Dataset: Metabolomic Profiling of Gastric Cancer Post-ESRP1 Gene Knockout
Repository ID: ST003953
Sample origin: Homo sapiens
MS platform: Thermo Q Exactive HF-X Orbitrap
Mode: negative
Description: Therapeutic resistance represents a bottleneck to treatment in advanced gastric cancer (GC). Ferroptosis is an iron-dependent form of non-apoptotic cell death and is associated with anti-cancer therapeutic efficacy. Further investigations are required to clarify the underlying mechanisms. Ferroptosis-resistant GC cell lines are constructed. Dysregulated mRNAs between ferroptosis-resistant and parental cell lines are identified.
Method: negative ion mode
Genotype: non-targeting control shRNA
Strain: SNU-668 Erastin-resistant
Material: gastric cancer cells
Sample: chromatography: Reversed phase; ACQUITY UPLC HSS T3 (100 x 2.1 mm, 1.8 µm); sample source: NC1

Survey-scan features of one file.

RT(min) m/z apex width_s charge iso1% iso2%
0.13 222.8767 4.4e5 7 1 22 -
0.14 118.9258 1.4e6 2 - - -
0.14 195.8626 2.8e5 6 - - -
0.14 120.9537 6.3e5 7 - - -
0.14 116.9031 6.2e5 1 - - -
0.14 197.7541 3.2e5 1 - - -
0.14 197.8568 3.0e5 2 - - -
0.15 207.9305 1.8e6 21 1 5 -
0.15 122.8930 7.7e5 2 - - -
0.15 116.9500 6.2e5 2 - - -
0.15 235.9256 1.1e6 21 - - -
0.15 441.6802 4.7e5 18 - - -
0.15 197.8605 3.6e5 8 - - -
0.15 443.6772 3.0e5 11 - - -
0.16 111.0189 1.2e6 3 - - -
0.17 116.9044 5.0e5 2 - - -
0.19 91.0178 5.2e5 1 - - -
0.20 122.8930 7.7e5 3 - - -
0.22 122.8930 8.0e5 2 - - -
0.22 92.9268 1.2e6 12 - - -
0.23 130.0863 1.2e6 14 - - -
0.23 96.9685 9.9e5 1 - - -
0.23 82.9708 6.6e5 12 - - -
0.24 80.9737 1.5e6 5 - - -
0.25 119.9459 3.1e5 20 - - -
0.26 92.9268 1.4e6 2 - - -
0.27 91.0179 5.6e5 2 - - -
0.27 154.8975 4.4e5 16 - - -
0.29 178.9770 6.9e5 21 - - -
0.30 96.9684 1.0e6 1 - - -
0.30 112.9846 3.3e6 1 - - -
0.31 174.9553 1.9e6 21 - - -
0.31 91.0177 4.4e5 3 - - -
0.31 166.9235 3.7e5 20 - - -
0.32 117.9276 1.7e6 6 - - -
0.34 80.9737 1.4e6 5 - - -
0.34 164.9264 1.1e6 21 - - -
0.34 94.9239 9.6e5 20 - - -
0.34 132.8853 2.9e5 8 - - -
0.34 92.9268 1.3e6 2 - - -
0.35 112.9847 3.1e6 2 - - -
0.35 96.9685 9.6e5 1 - - -
0.37 130.9825 2.2e6 2 - - -
0.37 130.8882 7.3e5 20 - - -
0.38 128.8911 6.4e5 19 1 17 -
0.38 197.7572 3.0e5 5 - - -
0.38 110.9249 8.4e5 3 1 14 75
0.38 265.8770 3.7e5 2 - - -
0.38 304.9084 3.7e5 2 - - -
0.38 288.9362 3.4e5 3 - - -
0.39 252.9010 3.1e6 2 1 22 93
0.39 149.9495 1.8e6 2 - - -
0.39 120.9537 1.7e6 2 1 13 45
0.39 255.8218 1.4e6 22 - - -
0.39 257.8188 1.4e6 18 - - -
0.39 256.8954 9.7e5 2 - - -
0.39 376.9098 9.5e5 2 1 36 76
0.39 279.9200 7.1e5 2 - - -
0.39 152.9434 7.1e5 2 - - -
0.39 230.9084 5.8e5 2 1 23 -
0.39 275.9056 5.7e5 3 - - -
0.39 164.9340 4.5e5 3 - - -
0.39 259.8159 4.4e5 8 - - -
0.39 366.8811 4.4e5 2 - - -
0.39 197.8591 3.2e5 1 - - -
0.39 242.8721 3.2e5 2 - - -
0.39 224.9058 3.0e5 2 - - -
0.39 217.8650 2.5e6 23 - - -
0.39 187.8728 1.6e6 23 - - -
0.39 386.9386 1.6e6 2 - - -
0.39 155.8645 9.8e5 2 - - -
0.39 175.9679 9.7e5 3 1 17 16
0.39 289.9487 9.3e5 2 - - -
0.39 142.9143 7.4e5 3 1 7 -
0.39 388.9356 7.2e5 1 - - -
0.39 387.9397 7.1e5 1 - - -
0.39 234.9347 6.1e5 2 - - -
0.39 266.9245 6.1e5 2 - - -
0.39 165.9390 5.9e5 2 1 19 47
0.39 281.9170 4.2e5 2 - - -
0.39 104.9588 3.7e5 2 - - -
0.39 92.9588 3.4e5 2 - - -
0.39 500.9180 3.3e5 2 - - -
0.40 216.9366 2.9e6 2 1 11 45
0.40 134.8936 2.0e6 3 - - -
0.40 340.9457 1.4e6 2 1 34 27
0.40 104.9527 1.1e6 1 - - -
0.40 244.9636 1.0e6 2 1 26 47
0.40 114.9876 9.6e5 2 1 15 -
0.40 330.9170 7.5e5 1 - - -
0.40 373.0582 5.8e5 2 - - -
0.40 243.9556 2.8e5 2 - - -
0.41 259.0784 2.5e6 2 1 15 15
0.41 352.9116 1.9e6 1 - - -
0.41 284.9243 1.8e6 1 - - -
0.41 408.9329 1.5e6 1 - - -
0.41 132.9224 1.4e6 1 - - -
0.41 327.0656 1.2e6 1 - - -
0.41 102.9876 9.8e5 3 - - -
0.41 286.9215 7.7e5 1 - - -
